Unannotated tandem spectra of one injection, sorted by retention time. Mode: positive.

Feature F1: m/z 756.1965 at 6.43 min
124.9981 ... 0.03
184.0730 ... 1.00
185.0758 ... 0.06
733.5526 ... 0.02
734.5544 ... 0.03
734.5774 ... 0.03

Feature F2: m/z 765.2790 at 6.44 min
184.0723 ... 0.05
579.5386 ... 0.09
580.5391 ... 0.13
623.5054 ... 0.23
624.5058 ... 1.00
758.5692 ... 0.02

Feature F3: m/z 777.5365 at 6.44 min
184.0723 ... 0.05
185.0737 ... 0.01
478.3305 ... 0.09
479.3295 ... 0.01
490.2922 ... 0.02
502.2459 ... 0.01
502.3250 ... 0.11
509.3005 ... 0.01
521.3094 ... 0.01
575.4968 ... 0.05
581.1815 ... 0.01
636.4828 ... 0.01
637.4321 ... 0.01
649.4285 ... 0.05
649.4642 ... 0.01
737.4459 ... 0.04
748.0025 ... 0.01
758.5667 ... 0.11
759.5712 ... 0.02
760.5672 ... 0.03
760.5948 ... 0.01
761.4180 ... 0.01
761.5465 ... 0.01
772.5378 ... 0.01
777.5460 ... 1.00

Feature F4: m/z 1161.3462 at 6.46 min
184.0730 ... 0.12
758.5663 ... 1.00
759.5697 ... 0.12
780.5516 ... 0.14
781.5523 ... 0.09
782.5687 ... 0.93
783.5665 ... 0.08
784.5890 ... 0.03
804.5591 ... 0.06
805.5572 ... 0.07
806.5696 ... 0.26
1161.3370 ... 0.13

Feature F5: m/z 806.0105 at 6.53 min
184.0734 ... 0.78
185.0746 ... 0.07
622.4867 ... 0.03
746.4874 ... 0.03
747.5823 ... 0.07
758.5730 ... 0.07
759.5739 ... 0.09
783.5659 ... 0.04
784.5786 ... 0.95
785.5875 ... 1.00
786.5902 ... 0.28

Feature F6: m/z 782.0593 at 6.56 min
184.0738 ... 1.00
185.0770 ... 0.03
598.4883 ... 0.04
722.4792 ... 0.04
758.5671 ... 0.08
759.5724 ... 0.15
760.5778 ... 0.15
761.5771 ... 0.08
780.5474 ... 0.04

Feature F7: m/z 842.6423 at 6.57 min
184.0739 ... 0.11
784.5856 ... 1.00
842.6372 ... 0.18

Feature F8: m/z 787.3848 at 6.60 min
184.0734 ... 1.00
185.0764 ... 0.31
186.0780 ... 0.20
772.5876 ... 0.08
784.5857 ... 0.09
785.0780 ... 0.04
785.5818 ... 0.03

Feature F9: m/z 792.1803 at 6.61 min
184.0735 ... 0.63
651.5347 ... 0.02
758.5685 ... 1.00
759.5734 ... 0.03
782.5681 ... 0.78
783.5702 ... 0.02
784.5846 ... 0.78
785.5906 ... 0.03

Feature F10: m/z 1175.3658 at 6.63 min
184.0739 ... 0.10
746.5727 ... 0.03
747.5730 ... 0.03
758.5651 ... 0.56
759.5758 ... 0.09
772.5843 ... 0.04
773.5868 ... 0.03
780.5602 ... 0.04
781.5547 ... 0.03
782.5673 ... 0.19
783.5741 ... 0.03
784.5839 ... 1.00
785.5912 ... 0.20
786.5933 ... 0.04
806.5693 ... 0.07
807.5676 ... 0.06
808.5795 ... 0.53
809.5923 ... 0.04
1175.3621 ... 0.10

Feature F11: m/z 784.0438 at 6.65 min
124.9998 ... 0.03
184.0730 ... 1.00
185.0755 ... 0.03
766.5722 ... 0.04
782.0641 ... 0.04

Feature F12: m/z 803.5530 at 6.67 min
184.0726 ... 0.13
185.0701 ... 0.01
220.1785 ... 0.01
478.3313 ... 0.04
502.3273 ... 0.03
504.3520 ... 0.02
528.3510 ... 0.03
528.3761 ... 0.01
601.5173 ... 0.03
650.4237 ... 0.01
662.4336 ... 0.01
675.4316 ... 0.03
676.4393 ... 0.01
690.3000 ... 0.01
745.5739 ... 0.01
750.4685 ... 0.02
758.5532 ... 0.03
758.5792 ... 0.03
763.4469 ... 0.02
763.4916 ... 0.01
780.5856 ... 0.01
782.5653 ... 0.01
782.5854 ... 0.01
784.5860 ... 0.12
785.5754 ... 0.02
785.6131 ... 0.01
786.5735 ... 0.02
792.5802 ... 0.01
793.5937 ... 0.01
796.5520 ... 0.01
796.5697 ... 0.02
796.5986 ... 0.01
797.5786 ... 0.01
800.9588 ... 0.01
803.5607 ... 1.00

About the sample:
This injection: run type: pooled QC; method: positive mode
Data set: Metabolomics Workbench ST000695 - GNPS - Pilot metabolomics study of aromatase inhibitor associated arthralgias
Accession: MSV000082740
